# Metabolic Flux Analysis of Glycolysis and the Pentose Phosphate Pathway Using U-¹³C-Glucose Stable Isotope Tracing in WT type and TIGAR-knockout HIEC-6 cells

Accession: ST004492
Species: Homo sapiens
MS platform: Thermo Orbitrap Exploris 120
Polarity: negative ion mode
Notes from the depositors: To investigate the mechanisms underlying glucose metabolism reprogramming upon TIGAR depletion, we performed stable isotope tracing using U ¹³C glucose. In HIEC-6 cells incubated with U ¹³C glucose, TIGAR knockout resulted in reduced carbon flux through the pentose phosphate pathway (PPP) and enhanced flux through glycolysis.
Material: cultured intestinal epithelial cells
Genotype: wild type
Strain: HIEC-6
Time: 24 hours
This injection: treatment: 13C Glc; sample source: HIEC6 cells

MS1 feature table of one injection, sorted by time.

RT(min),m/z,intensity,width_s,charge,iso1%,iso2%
5.33,132.0487,9.1e5,1,-,-,-
5.33,191.0197,9.0e5,2,1,10,-
5.33,349.0187,8.8e5,2,1,9,26
5.33,350.0165,8.1e5,2,-,-,-
5.33,131.0454,8.0e5,2,-,-,-
5.33,86.9543,6.5e5,2,-,-,-
5.33,371.0006,6.4e5,2,1,11,38
5.33,371.9982,6.3e5,2,-,-,-
5.33,249.9847,5.7e5,2,-,-,-
5.33,374.0050,3.8e5,2,-,-,-
5.33,528.0798,3.6e5,2,1,33,27
5.33,320.0978,3.6e5,2,-,-,-
5.33,541.0332,3.5e5,2,-,-,-
5.33,225.9813,3.4e5,2,-,-,-
5.33,163.9657,3.4e5,2,-,-,-
5.33,363.0583,3.0e5,2,1,39,24
5.33,187.9811,2.8e5,2,-,-,-
5.33,169.9736,2.8e5,2,-,-,-
5.33,552.0687,2.2e5,3,-,-,-
5.33,187.9758,2.1e5,2,-,-,-
5.33,102.9493,2.0e6,2,-,-,-
5.33,136.8920,2.0e6,2,-,-,-
5.33,186.9808,1.9e6,2,-,-,-
5.33,139.9809,1.8e6,2,-,-,-
5.33,202.0788,1.5e6,2,1,17,-
5.33,98.9392,1.2e6,2,-,-,-
5.33,187.9841,1.2e6,2,-,-,-
5.33,201.9813,1.2e6,2,1,10,20
5.33,359.0448,1.1e6,3,1,19,-
5.33,246.9712,9.4e5,2,-,-,-
5.33,261.9867,8.9e5,3,1,13,45
5.33,98.0247,8.6e5,2,-,-,-
5.33,339.0696,8.5e5,2,1,37,-
5.33,104.0628,8.3e5,2,-,-,-
5.33,166.9603,7.5e5,2,-,-,-
5.33,372.9633,7.0e5,2,-,-,-
5.33,140.9843,6.5e5,2,-,-,-
5.33,105.0661,6.5e5,2,-,-,-
5.33,361.0515,6.0e5,2,1,26,-
5.33,116.9209,4.7e5,2,-,-,-
5.33,228.9607,4.7e5,2,-,-,-
5.33,352.0231,4.6e5,2,1,37,22
5.33,137.9652,3.9e5,2,-,-,-
5.33,133.0521,3.6e5,2,-,-,-
5.33,341.0763,3.6e5,2,-,-,-
5.33,193.0264,3.6e5,2,-,-,-
5.33,138.9493,3.4e5,2,-,-,-
5.33,540.0357,3.4e5,2,-,-,-
5.33,159.9392,3.4e5,9,-,-,-
5.33,211.0282,3.3e5,2,-,-,-
5.33,209.9500,3.1e5,2,-,-,-
5.33,198.9578,3.0e5,2,-,-,-
5.33,250.9881,2.8e5,2,-,-,-
5.33,373.0076,2.8e5,2,1,26,41
5.33,83.9308,2.8e5,2,-,-,-
5.33,543.0404,2.7e5,2,-,-,-
5.33,264.9913,2.6e5,3,-,-,-
5.33,550.0620,2.6e5,2,-,-,-
5.33,106.0695,2.6e5,2,-,-,-
5.33,225.9661,2.5e5,2,-,-,-
5.33,141.9876,2.5e5,2,-,-,-
5.33,103.9494,2.5e5,2,-,-,-
5.33,248.9778,2.3e5,2,-,-,-
5.33,565.0222,2.3e5,2,1,29,-
5.33,231.9740,2.2e5,2,-,-,-
5.33,121.9704,2.2e5,2,-,-,-
5.33,337.0504,2.2e5,2,-,-,-
5.33,228.9446,2.1e5,3,-,-,-
5.34,203.0866,1.1e6,2,-,-,-
5.34,111.0088,6.4e5,2,-,-,-
5.34,218.9422,3.6e5,7,-,-,-
5.34,221.0771,3.4e5,2,-,-,-
5.34,530.0865,3.0e5,2,1,46,-
5.34,316.0242,2.6e5,4,-,-,-
5.34,178.8441,2.0e5,3,-,-,-
5.34,173.0091,3.4e5,2,-,-,-
5.34,203.0561,3.1e5,2,-,-,-
5.35,117.9287,9.3e5,1,-,-,-
5.35,132.9002,4.2e5,3,-,-,-
5.35,310.0715,2.0e5,2,-,-,-
5.35,132.0303,1.9e6,1,1,7,12
5.35,253.9874,3.3e5,3,-,-,-
5.35,301.0654,2.3e5,2,-,-,-
5.35,641.0905,2.0e5,13,-,-,-
5.36,250.0309,4.9e5,5,-,-,-
5.36,137.8919,3.1e5,16,-,-,-
5.36,88.0404,6.0e5,3,1,8,12
5.36,316.8901,4.3e5,2,1,20,-
5.37,132.0303,1.9e6,2,1,6,12
5.37,192.9114,1.0e6,1,-,-,-
5.37,248.9689,9.8e5,4,1,9,17
5.37,176.8953,9.0e5,2,-,-,-
5.37,247.9711,5.4e5,4,1,11,41
5.37,238.9128,3.8e5,3,-,-,-
5.38,225.0993,3.9e5,2,1,12,-
5.38,236.9528,8.9e5,12,-,-,-
5.38,177.9031,3.2e5,11,-,-,-
5.39,117.9287,1.6e6,5,-,-,-
5.39,203.0230,2.5e5,9,-,-,-
5.40,192.9114,1.0e6,2,-,-,-
5.40,176.8953,7.9e5,2,-,-,-
5.40,118.9269,4.1e5,2,-,-,-
5.40,305.0231,3.5e5,10,-,-,-
5.42,200.0564,2.0e6,2,1,9,-
5.42,156.0666,4.0e5,2,1,11,-
5.42,132.9002,3.6e5,4,-,-,-
5.42,270.0030,2.8e5,19,-,-,-
5.44,176.8953,7.2e5,1,-,-,-
5.44,345.1415,4.1e5,2,1,15,-
5.44,269.0813,1.1e6,2,1,9,5
5.44,481.9828,3.2e5,9,1,9,-
5.44,265.0830,2.7e5,3,-,-,-
5.45,223.0200,2.1e5,11,-,-,-
5.45,387.0261,2.0e5,10,-,-,-
5.46,118.9269,3.9e5,4,-,-,-
5.46,238.9688,2.7e5,18,-,-,-
5.47,117.9287,1.6e6,2,-,-,-
5.47,191.9839,6.8e5,7,-,-,-
5.47,114.9341,6.8e5,1,-,-,-
5.47,137.8919,2.8e5,3,-,-,-
5.47,170.0458,3.3e5,1,1,9,11
5.47,287.9817,2.8e5,2,-,-,-
5.47,188.0564,1.8e6,2,1,7,12
5.47,317.9768,2.5e5,11,-,-,-
5.47,480.9850,2.2e5,9,-,-,-
5.47,399.9796,2.1e5,10,-,-,-
5.48,191.9839,6.8e5,1,-,-,-
5.48,114.9341,6.6e5,4,-,-,-
5.48,203.0231,2.1e5,5,-,-,-
5.50,132.9002,3.9e5,2,-,-,-
5.50,73.0295,4.0e5,1,-,-,-
5.50,118.9269,3.5e5,7,-,-,-
5.51,174.0408,1.8e6,2,1,10,-
5.51,176.0475,9.4e5,2,1,22,23
5.51,168.9893,4.2e5,1,-,-,-
5.51,196.9100,3.0e5,12,-,-,-
5.51,114.0197,2.6e5,2,-,-,-
5.51,211.9292,2.5e5,10,-,-,-
5.51,130.0510,2.3e5,2,1,17,-
5.52,216.9445,5.7e5,1,-,-,-
5.52,330.0427,3.3e5,4,1,8,12
5.53,99.0087,7.4e5,2,1,5,9
5.53,218.9583,2.7e5,15,-,-,-
5.53,198.9339,2.1e5,1,-,-,-
5.53,174.0165,2.1e5,2,-,-,-
5.54,168.9893,4.6e5,3,-,-,-
5.54,216.9446,1.4e6,2,1,7,7
5.54,114.9341,6.4e5,5,-,-,-
5.55,114.9341,5.4e5,1,-,-,-
5.56,135.8948,1.1e6,19,1,7,-
5.56,132.9002,4.7e5,5,-,-,-
5.56,159.9392,4.0e5,3,-,-,-
5.56,273.9417,2.5e5,1,-,-,-
5.56,634.0763,1.6e6,2,1,28,82
5.56,180.8999,1.3e6,1,-,-,-
5.56,628.0562,1.3e6,2,1,19,11
5.56,214.8593,1.1e6,2,-,-,-
5.56,199.8510,5.6e5,2,-,-,-
5.56,639.0931,5.6e5,2,1,28,-
5.56,218.8519,5.4e5,2,1,8,-
5.56,114.9493,4.7e5,4,-,-,-
5.56,305.5436,4.5e5,2,-,-,-
5.56,633.0730,4.5e5,2,-,-,-
5.56,641.1013,4.2e5,2,1,26,25
5.56,302.5335,3.6e5,2,-,-,-
5.56,705.9995,3.4e5,1,-,-,-
5.56,712.0195,3.3e5,1,1,60,104
5.56,306.5469,2.5e5,2,2,24,-
5.56,656.0582,2.4e5,3,1,46,76
5.56,235.9050,2.2e5,1,-,-,-
5.56,637.0867,2.1e5,3,-,-,-
5.57,179.8921,9.6e5,1,-,-,-
5.57,193.9033,7.7e5,1,-,-,-
5.57,349.9034,7.3e5,1,1,22,-
5.57,201.0710,6.8e5,4,-,-,-
5.57,203.0866,5.6e5,2,-,-,-
5.57,178.8843,4.9e5,1,-,-,-
5.57,269.9316,4.8e5,1,-,-,-
5.57,111.0200,4.5e5,2,-,-,-
5.57,172.0008,4.2e5,2,-,-,-
5.57,197.8950,3.3e5,1,-,-,-
5.57,610.0877,3.2e5,2,-,-,-
5.57,222.9016,3.0e5,2,-,-,-
5.57,253.9155,2.5e5,2,-,-,-
5.57,197.9028,2.4e5,2,-,-,-
5.57,270.9227,2.3e5,1,-,-,-
5.57,268.9160,2.3e5,1,-,-,-
5.57,265.0426,2.1e5,2,-,-,-
5.57,668.0137,2.1e5,2,-,-,-
5.57,364.9678,2.0e5,1,-,-,-
5.57,78.9590,8.0e5,2,-,-,-
5.57,99.9257,4.0e5,2,-,-,-
5.57,137.8919,3.9e5,9,-,-,-
5.58,96.9696,1.6e6,3,-,-,-
5.58,191.9838,6.8e5,2,1,8,-
5.59,117.9287,1.4e6,1,-,-,-
5.60,306.0691,2.7e5,3,-,-,-
5.60,300.0490,2.5e5,2,-,-,-
5.60,308.0759,2.3e5,2,-,-,-
5.61,117.9287,1.4e6,3,-,-,-
5.61,191.9839,7.1e5,4,-,-,-
5.61,99.9257,3.6e5,2,-,-,-
5.61,218.9422,2.2e5,4,-,-,-
5.61,176.8953,7.9e5,5,-,-,-
5.61,114.9341,6.7e5,2,-,-,-
5.61,274.1045,3.5e5,2,1,15,-
5.61,481.9828,3.4e5,4,-,-,-
5.61,399.9796,2.2e5,4,-,-,-
5.62,218.9583,2.4e5,3,-,-,-
5.63,192.9114,9.5e5,2,-,-,-
5.63,132.9002,3.9e5,3,-,-,-
5.63,211.9292,2.4e5,4,-,-,-
5.64,98.9490,4.4e5,1,-,-,-
5.64,82.9541,5.4e5,1,-,-,-
5.64,147.0299,2.8e5,2,-,-,-
5.64,100.9461,2.3e5,1,-,-,-
5.65,272.8832,2.0e6,5,-,-,-
5.65,214.8593,1.4e6,1,-,-,-
5.65,218.8520,6.9e5,1,-,-,-
5.65,199.8510,6.0e5,1,-,-,-
5.65,180.8421,2.2e5,1,-,-,-
5.65,129.0194,2.1e5,2,-,-,-
5.65,178.8442,2.0e5,3,-,-,-
5.65,213.9083,7.0e5,2,-,-,-
5.66,179.8844,1.8e6,4,1,16,-
5.66,333.0593,1.1e6,2,-,-,-
5.66,178.9397,9.6e5,1,-,-,-
5.66,469.7998,8.8e5,1,-,-,-
5.66,202.9690,6.0e5,1,-,-,-
5.66,447.8179,2.1e6,8,-,-,-
5.66,236.9027,1.8e6,1,-,-,-
5.66,349.8409,1.2e6,7,-,-,-
5.66,195.9922,3.1e5,1,-,-,-
5.66,267.9621,2.1e5,10,-,-,-
5.66,762.7326,2.0e5,1,-,-,-
5.66,446.8200,1.5e6,7,-,-,-
5.66,448.8154,6.4e5,7,-,-,-
5.66,336.0694,4.1e5,2,-,-,-
5.66,350.8385,4.0e5,7,-,-,-
5.66,732.7222,3.1e5,4,-,-,-
5.66,278.8843,2.7e5,4,-,-,-
5.66,251.8641,2.4e5,7,-,-,-
5.66,182.9970,2.1e5,1,-,-,-
5.67,336.8875,1.2e6,10,-,-,-
5.67,348.8431,1.1e6,8,-,-,-
5.67,80.9633,9.9e5,4,-,-,-
5.67,258.8506,8.6e5,7,-,-,-
5.67,586.8541,7.3e5,4,-,-,-
5.67,510.8589,4.4e5,3,-,-,-
5.67,397.8898,3.5e5,5,-,-,-
5.67,250.8662,3.1e5,8,-,-,-
5.67,232.9024,3.1e5,7,-,-,-
5.67,607.1649,2.5e5,4,-,-,-
5.67,169.9851,2.2e5,3,-,-,-
5.67,634.7452,2.0e5,5,-,-,-
5.67,412.8697,6.2e5,4,-,-,-
5.67,298.8584,4.9e5,5,-,-,-
5.68,316.8690,2.1e6,5,-,-,-
5.68,390.9003,2.0e6,5,-,-,-
5.68,296.8948,9.1e5,6,-,-,-
5.68,160.9297,5.3e5,3,-,-,-
5.68,259.8585,3.9e5,3,-,-,-
5.68,556.7866,3.7e5,5,-,-,-
5.68,544.7969,3.5e5,4,-,-,-
5.68,331.8304,2.9e5,5,-,-,-
5.68,676.7454,2.4e5,6,-,-,-
5.68,197.8994,2.3e5,5,-,-,-
5.68,420.8680,2.0e5,2,-,-,-
5.68,300.9093,2.0e5,2,-,-,-
5.68,196.9507,9.8e5,3,-,-,-
5.68,610.7996,3.8e5,6,-,-,-
5.69,488.8772,1.1e6,5,-,-,-
5.69,195.9507,2.5e5,3,-,-,-
5.69,436.8279,2.0e6,5,-,-,-
5.69,416.8427,6.3e5,5,-,-,-
5.69,534.8047,5.1e5,6,-,-,-
5.69,608.8359,2.9e5,4,-,-,-
5.69,667.7172,2.6e5,5,-,-,-
5.70,398.8861,1.4e6,6,-,-,-
5.70,177.9401,4.7e5,3,-,-,-
5.70,330.8793,4.4e5,4,-,-,-
5.70,260.9391,3.9e5,6,-,-,-
5.70,652.7560,3.1e5,4,-,-,-
5.70,654.7638,2.1e5,6,-,-,-
5.70,412.8822,1.3e6,7,-,-,-
5.70,684.8307,5.4e5,3,-,-,-
5.70,554.7788,3.5e5,4,-,-,-
5.70,203.0741,4.4e5,4,-,-,-
5.70,706.8129,2.9e5,5,-,-,-
5.70,374.9108,2.8e5,4,-,-,-
5.70,826.7718,2.6e5,4,-,-,-
5.70,330.8326,2.4e5,6,-,-,-
5.71,191.0197,3.6e5,4,-,-,-
5.71,474.8126,2.4e5,3,-,-,-
5.71,450.8383,2.4e5,3,-,-,-
5.71,174.9469,9.7e5,5,-,-,-
5.71,630.8179,5.3e5,7,-,-,-
5.71,202.9323,5.1e5,4,-,-,-
5.71,318.9198,3.6e5,6,-,-,-
5.72,176.8899,9.6e5,8,-,-,-
5.72,532.8411,7.5e5,8,-,-,-
5.72,254.9133,9.9e5,2,-,-,-
5.72,152.9863,5.4e5,2,-,-,-
5.72,234.0287,4.5e5,3,-,-,-
5.72,585.0769,3.2e5,2,-,-,-
5.74,180.8827,5.3e5,8,-,-,-
5.74,176.9319,3.5e5,2,-,-,-
5.74,199.8992,3.0e5,8,-,-,-
5.74,728.7950,2.7e5,7,-,-,-
5.74,540.0538,3.4e5,2,-,-,-
5.74,120.0316,2.6e5,36,-,-,-
5.75,130.0874,2.9e5,33,-,-,-
5.75,622.1702,2.1e5,2,-,-,-
5.75,302.0517,2.0e5,2,-,-,-
5.75,434.8642,1.2e6,9,-,-,-
5.75,613.1401,9.6e5,2,1,25,-
5.75,265.1480,3.5e5,8,-,-,-
5.75,665.7541,2.0e5,3,-,-,-
5.75,388.0650,5.0e5,2,-,-,-
5.75,180.8999,3.6e5,7,-,-,-
5.75,664.7558,2.6e5,8,-,-,-
5.75,762.7326,2.3e5,4,-,-,-
5.76,116.9285,2.1e6,5,-,-,-
5.76,235.9737,1.9e6,3,-,-,-
5.76,134.8947,1.6e6,2,-,-,-
5.76,236.0443,4.8e5,2,-,-,-
5.76,468.8020,4.7e5,8,-,-,-
5.76,652.8001,3.4e5,4,-,-,-
5.76,616.1500,2.7e5,2,-,-,-
5.76,784.7150,2.2e5,2,-,-,-
5.76,687.7356,2.1e5,5,-,-,-
5.76,750.7768,2.4e5,5,-,-,-
5.77,567.7767,5.7e5,5,1,29,-
5.77,354.8385,4.7e5,5,-,-,-
5.77,212.9105,3.3e5,20,-,-,-
5.77,318.8768,5.4e5,14,-,-,-
5.77,566.7789,4.4e5,7,-,-,-
5.77,554.8231,3.9e5,7,-,-,-
5.77,456.8462,3.5e5,7,-,-,-
5.78,198.9179,1.5e6,4,-,-,-
5.78,345.0089,1.0e6,14,-,-,-
5.78,194.9057,3.4e5,1,-,-,-
5.78,316.0449,2.4e5,2,-,-,-
5.78,589.7587,3.6e5,5,-,-,-
5.78,168.9207,2.9e5,8,-,-,-
5.79,195.9922,1.5e6,2,-,-,-
5.79,402.9949,9.6e5,2,1,14,-
5.79,196.8893,8.9e5,6,-,-,-
5.79,158.9391,5.7e5,3,-,-,-
5.79,408.0118,3.6e5,2,1,19,-
5.79,247.0321,3.3e5,2,-,-,-
5.79,296.8079,2.0e5,2,-,-,-
5.79,469.7998,6.8e5,7,-,-,-
5.79,575.0819,4.5e5,2,-,-,-
5.79,593.0500,3.3e5,2,-,-,-
5.79,336.8281,3.0e5,4,-,-,-
5.79,574.0673,2.6e5,1,-,-,-
5.79,696.0436,2.4e5,2,-,-,-
5.79,588.7609,2.2e5,7,-,-,-
5.80,570.0650,8.9e5,2,-,-,-
5.80,569.0521,8.3e5,2,-,-,-
5.80,691.0268,7.1e5,2,1,14,-
5.80,565.0479,6.4e5,2,1,15,-
5.80,567.0367,2.9e5,2,-,-,-
5.80,195.9922,1.5e6,2,-,-,-
5.80,141.0170,1.3e6,4,-,-,-
5.80,168.9813,8.2e5,3,-,-,-
5.80,88.0404,2.1e5,11,-,-,-
5.80,196.8900,7.1e5,4,-,-,-
5.80,276.8152,5.2e5,6,1,16,-
5.80,168.9894,4.9e5,13,-,-,-
5.80,99.9258,2.3e5,3,-,-,-
5.80,92.0344,2.0e5,3,-,-,-
5.81,179.8920,2.6e5,4,-,-,-
5.81,262.8146,2.3e5,6,-,-,-
5.82,426.0222,9.8e5,5,1,12,-
5.82,217.0830,2.2e5,2,-,-,-
5.82,271.9261,1.2e6,4,1,15,-
5.82,265.0426,1.1e6,2,-,-,-
5.82,431.0389,7.7e5,4,1,12,-
5.82,158.9254,6.5e5,2,-,-,-
5.82,547.9233,3.2e5,2,-,-,-
5.82,166.0180,3.0e5,2,-,-,-
5.82,427.9644,2.8e5,2,-,-,-
5.82,299.8187,2.4e5,3,-,-,-
5.83,364.9678,1.8e6,2,1,15,-
5.83,210.0078,1.6e6,2,1,6,-
5.83,158.9391,8.1e5,5,-,-,-
5.83,210.0286,6.9e5,2,-,-,-
5.83,199.8510,6.1e5,3,-,-,-
5.83,329.9874,3.5e5,2,-,-,-
5.83,302.9400,2.5e5,5,-,-,-
5.83,308.0055,2.3e5,2,-,-,-
5.83,191.0198,5.2e5,13,-,-,-
5.83,196.8900,3.4e5,2,-,-,-
5.84,99.9257,2.0e5,1,-,-,-
5.84,201.0255,4.0e5,26,-,-,-
5.85,117.9286,6.5e5,1,-,-,-
5.85,243.0285,4.7e5,2,-,-,-
5.85,214.8594,1.7e6,5,-,-,-
